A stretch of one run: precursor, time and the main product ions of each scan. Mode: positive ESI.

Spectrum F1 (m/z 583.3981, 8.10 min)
Large, 20-100%: m/z 583.398
Small, 0-20%: m/z 117.091 133.087 175.133 267.157 519.264 580.392 581.297 581.369 581.877

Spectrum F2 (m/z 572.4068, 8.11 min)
Large, 20-100%: m/z 117.092 389.257 569.401 570.405
Small, 0-20%: m/z 175.135 261.132 313.204 447.300 505.335 563.376

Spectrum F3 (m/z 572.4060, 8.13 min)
Large, 20-100%: m/z 569.407 570.411
Small, 0-20%: m/z 117.090 175.136 313.204 331.211 337.108 389.254 447.295 505.332

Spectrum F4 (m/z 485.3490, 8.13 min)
Large, 20-100%: m/z 483.351 485.350
Small, 0-20%: m/z 383.258 397.294 427.317 441.352 449.305 471.346 482.323 482.382

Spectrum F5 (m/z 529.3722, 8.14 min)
Large, 20-100%: m/z 529.375
Small, 0-20%: m/z 217.099 233.116 319.222 321.243 323.262 487.325 526.383 527.350 527.392

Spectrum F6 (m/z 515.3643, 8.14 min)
Large, 20-100%: m/z 515.363
Small, 0-20%: m/z 399.310 457.374 471.340 477.337 494.330 512.358 513.268 513.375

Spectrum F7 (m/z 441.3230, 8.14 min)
Large, 20-100%: m/z 441.323
Small, 0-20%: m/z 133.102 137.137 147.118 341.284 389.176 423.329 425.334 439.290 439.343

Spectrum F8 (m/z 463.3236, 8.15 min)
Large, 20-100%: m/z 461.327 463.322
Small, 0-20%: m/z 460.367

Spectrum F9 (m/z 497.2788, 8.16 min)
Large, 20-100%: m/z 441.213 497.277
Small, 0-20%: m/z 149.097 158.963 385.150 442.217 494.332 495.257 495.331 495.367

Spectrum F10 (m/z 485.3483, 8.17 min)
Large, 20-100%: m/z 485.347
Small, 0-20%: m/z 95.087 109.066 411.326 471.353 482.285 482.367 483.363

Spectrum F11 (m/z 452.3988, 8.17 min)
Large, 20-100%: m/z 89.061 103.076 133.105 135.118 340.284 389.342 417.348 435.357 449.304 450.318

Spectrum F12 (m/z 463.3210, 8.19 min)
Large, 20-100%: m/z 461.325 463.322
Small, 0-20%: m/z 127.040 460.316

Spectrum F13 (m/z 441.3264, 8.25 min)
Large, 20-100%: m/z 441.323
Small, 0-20%: m/z 123.119 173.096 423.329 424.329 439.341

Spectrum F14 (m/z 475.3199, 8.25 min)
Large, 20-100%: m/z 251.049 307.111 362.261 363.175 472.367 473.336 473.374
Small, 0-20%: m/z 308.112 364.178 423.198

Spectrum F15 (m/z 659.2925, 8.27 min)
Large, 20-100%: m/z 657.458 659.293
Small, 0-20%: m/z 656.454

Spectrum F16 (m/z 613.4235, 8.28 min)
Large, 20-100%: m/z 613.425
Small, 0-20%: m/z 269.138 317.177 431.121 561.251 609.921 610.355 610.424 611.415 611.888

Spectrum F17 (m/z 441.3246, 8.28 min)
Large, 20-100%: m/z 441.322
Small, 0-20%: m/z 95.086 135.120 137.136 147.119 161.135 175.148 423.334 439.274 439.339

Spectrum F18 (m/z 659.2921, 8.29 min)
Large, 20-100%: m/z 657.458 659.294
Small, 0-20%: m/z 656.448

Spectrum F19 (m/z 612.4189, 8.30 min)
Large, 20-100%: m/z 612.420
Small, 0-20%: m/z 269.136 315.097 317.177 561.247 609.353 609.411 609.863 609.917 610.403

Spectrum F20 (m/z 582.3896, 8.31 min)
Large, 20-100%: m/z 582.390
Small, 0-20%: m/z 115.073 180.986 261.134 262.996 264.000 558.017 579.315 579.398 580.398

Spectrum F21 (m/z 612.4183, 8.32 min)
Large, 20-100%: m/z 612.418
Small, 0-20%: m/z 117.093 269.135 283.267 315.099 317.178 609.339 609.420 609.911 610.418

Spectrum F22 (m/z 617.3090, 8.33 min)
Large, 20-100%: m/z 315.099 540.008 614.428 615.439 617.310
Small, 0-20%: m/z 179.069 259.035 269.138 389.173 613.926

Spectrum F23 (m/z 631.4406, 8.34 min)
Large, 20-100%: m/z 629.460 631.441
Small, 0-20%: m/z 117.091 175.131 331.208 333.170 447.296 563.390 589.353 628.443

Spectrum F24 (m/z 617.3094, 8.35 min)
Large, 20-100%: m/z 269.137 315.099 540.008 617.310
Small, 0-20%: m/z 179.070 259.036 389.173 613.923 614.432 615.443

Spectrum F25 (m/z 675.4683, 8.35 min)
Large, 20-100%: m/z 675.469
Small, 0-20%: m/z 337.110 349.185 365.138 366.146 671.951 672.452 672.934 673.489 673.935

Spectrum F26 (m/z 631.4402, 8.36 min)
Large, 20-100%: m/z 631.442
Small, 0-20%: m/z 117.091 175.134 333.171 335.221 447.297 627.925 628.414 628.918 629.463

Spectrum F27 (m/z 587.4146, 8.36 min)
Large, 20-100%: m/z 587.416
Small, 0-20%: m/z 227.093 379.214 397.226 519.266 533.253 535.300 584.414 585.381 585.438

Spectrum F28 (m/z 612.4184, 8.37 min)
Large, 20-100%: m/z 612.418
Small, 0-20%: m/z 117.093 175.133 269.136 315.101 447.298 609.343 609.407 609.909 610.421

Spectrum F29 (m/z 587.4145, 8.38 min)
Large, 20-100%: m/z 587.416
Small, 0-20%: m/z 261.130 411.366 505.299 519.265 521.321 535.296 558.015 584.425 585.437

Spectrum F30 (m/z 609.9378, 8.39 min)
Large, 20-100%: m/z 117.090 175.134 186.124 331.212 447.290 563.384 606.408 606.904 607.412 608.404

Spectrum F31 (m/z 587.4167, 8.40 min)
Large, 20-100%: m/z 587.416
Small, 0-20%: m/z 251.061 261.133 411.366 519.265 541.289 558.019 584.398 584.884 585.438

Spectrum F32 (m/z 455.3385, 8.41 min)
Large, 20-100%: m/z 455.337
Small, 0-20%: m/z 95.086 127.077 331.217 407.328 437.342 452.326 453.340

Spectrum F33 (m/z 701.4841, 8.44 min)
Large, 20-100%: m/z 701.485
Small, 0-20%: m/z 337.105 401.230 644.010 698.464 699.458

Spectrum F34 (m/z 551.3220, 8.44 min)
Large, 20-100%: m/z 551.321
Small, 0-20%: m/z 384.212 449.255 451.271 477.246 495.262 507.354 519.311 549.309 549.376

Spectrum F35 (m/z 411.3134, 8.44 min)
Large, 20-100%: m/z 411.309
Small, 0-20%: m/z 240.920

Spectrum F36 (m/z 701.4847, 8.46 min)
Large, 20-100%: m/z 701.484
Small, 0-20%: m/z 309.282 337.107 698.406 698.467 698.972 699.391 699.465

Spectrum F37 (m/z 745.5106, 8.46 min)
Large, 20-100%: m/z 745.512
Small, 0-20%: m/z 309.286 310.286 365.138 741.971 742.506 743.456 743.513 743.934

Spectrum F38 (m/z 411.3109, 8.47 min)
Large, 20-100%: m/z 411.311
Small, 0-20%: m/z 410.472 411.476

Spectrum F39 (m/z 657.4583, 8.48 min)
Large, 20-100%: m/z 657.458
Small, 0-20%: m/z 653.876 653.939 654.378 654.430 655.433 655.932

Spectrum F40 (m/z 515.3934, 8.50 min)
Large, 20-100%: m/z 515.395
Small, 0-20%: m/z 477.340 513.320 513.368

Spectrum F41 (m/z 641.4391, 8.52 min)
Large, 20-100%: m/z 641.440
Small, 0-20%: m/z 117.091 305.156 337.108 611.410 638.428 638.919 639.326 639.436 639.922

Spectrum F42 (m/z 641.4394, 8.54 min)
Large, 20-100%: m/z 641.439
Small, 0-20%: m/z 117.092 175.135 305.161 389.252 505.331 638.410 638.926 639.425 639.917

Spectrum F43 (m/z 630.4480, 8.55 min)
Large, 20-100%: m/z 117.091 389.254 627.444 628.450
Small, 0-20%: m/z 175.136 447.297 533.385 563.378 626.914 627.911

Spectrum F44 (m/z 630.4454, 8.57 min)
Large, 20-100%: m/z 117.091 175.132 233.178 389.254 447.292 505.337 563.381 621.417 627.444 628.445

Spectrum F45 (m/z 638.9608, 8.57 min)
Large, 20-100%: m/z 117.090 233.177 305.157 447.294 505.339 563.375 621.425 635.472 637.368 637.416

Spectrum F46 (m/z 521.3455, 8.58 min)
Large, 20-100%: m/z 519.367 521.348
Small, 0-20%: m/z 209.079 211.095 227.129 267.118 309.285 313.277 518.362 519.261

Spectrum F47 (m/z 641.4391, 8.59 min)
Large, 20-100%: m/z 641.439
Small, 0-20%: m/z 117.093 305.158 313.201 447.300 505.340 639.443

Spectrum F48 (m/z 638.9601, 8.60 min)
Large, 20-100%: m/z 117.091 175.135 305.158 389.253 447.293 505.335 571.396 621.416 635.443 637.421

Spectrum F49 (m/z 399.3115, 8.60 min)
Large, 20-100%: m/z 399.310
Small, 0-20%: m/z 163.078 337.106 397.323

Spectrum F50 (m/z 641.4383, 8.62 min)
Large, 20-100%: m/z 641.438
Small, 0-20%: m/z 305.161 389.255 447.294 505.339 571.403 638.430 639.437

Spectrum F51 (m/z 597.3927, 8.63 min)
Large, 20-100%: m/z 261.132 597.395
Small, 0-20%: m/z 259.116 485.350 539.331 574.388 594.335 594.381 594.904 595.417

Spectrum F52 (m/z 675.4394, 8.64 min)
Large, 20-100%: m/z 337.105 365.137 641.442 641.938 642.439 673.437 673.485
Small, 0-20%: m/z 366.138 672.446 672.512

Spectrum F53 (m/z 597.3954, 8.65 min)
Large, 20-100%: m/z 261.132 595.419 597.395
Small, 0-20%: m/z 261.106 485.345 574.405 594.333 594.410 594.892 595.324

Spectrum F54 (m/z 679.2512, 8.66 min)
Large, 20-100%: m/z 337.107 365.137 366.141 677.449
Small, 0-20%: m/z 338.110 641.929 675.491 675.955 676.450 676.496

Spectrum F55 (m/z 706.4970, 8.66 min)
Large, 20-100%: m/z 365.138 703.495 704.462
Small, 0-20%: m/z 337.109 366.141 571.424 644.013 703.951 704.350 704.943

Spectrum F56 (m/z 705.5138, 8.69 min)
Large, 20-100%: m/z 705.515
Small, 0-20%: m/z 337.108 365.138 366.144 540.465 542.445 543.450 702.455 702.503 703.496

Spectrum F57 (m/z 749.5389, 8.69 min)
Large, 20-100%: m/z 749.542
Small, 0-20%: m/z 337.110 393.203 421.360 570.475 745.537 746.545 747.372 747.526

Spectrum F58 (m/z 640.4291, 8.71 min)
Large, 20-100%: m/z 640.430
Small, 0-20%: m/z 115.076 305.161 621.418 637.416 637.501 637.911 638.421 638.500 638.923

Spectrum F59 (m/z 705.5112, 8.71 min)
Large, 20-100%: m/z 705.514
Small, 0-20%: m/z 365.137 366.143 540.461 542.445 543.447 670.457 702.520 703.488 703.947

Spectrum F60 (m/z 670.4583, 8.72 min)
Large, 20-100%: m/z 670.459
Small, 0-20%: m/z 117.092 640.427 667.389 667.463 667.510 667.893 668.388 668.450 668.511

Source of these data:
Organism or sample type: Homo sapiens
Mass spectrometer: impact
Method: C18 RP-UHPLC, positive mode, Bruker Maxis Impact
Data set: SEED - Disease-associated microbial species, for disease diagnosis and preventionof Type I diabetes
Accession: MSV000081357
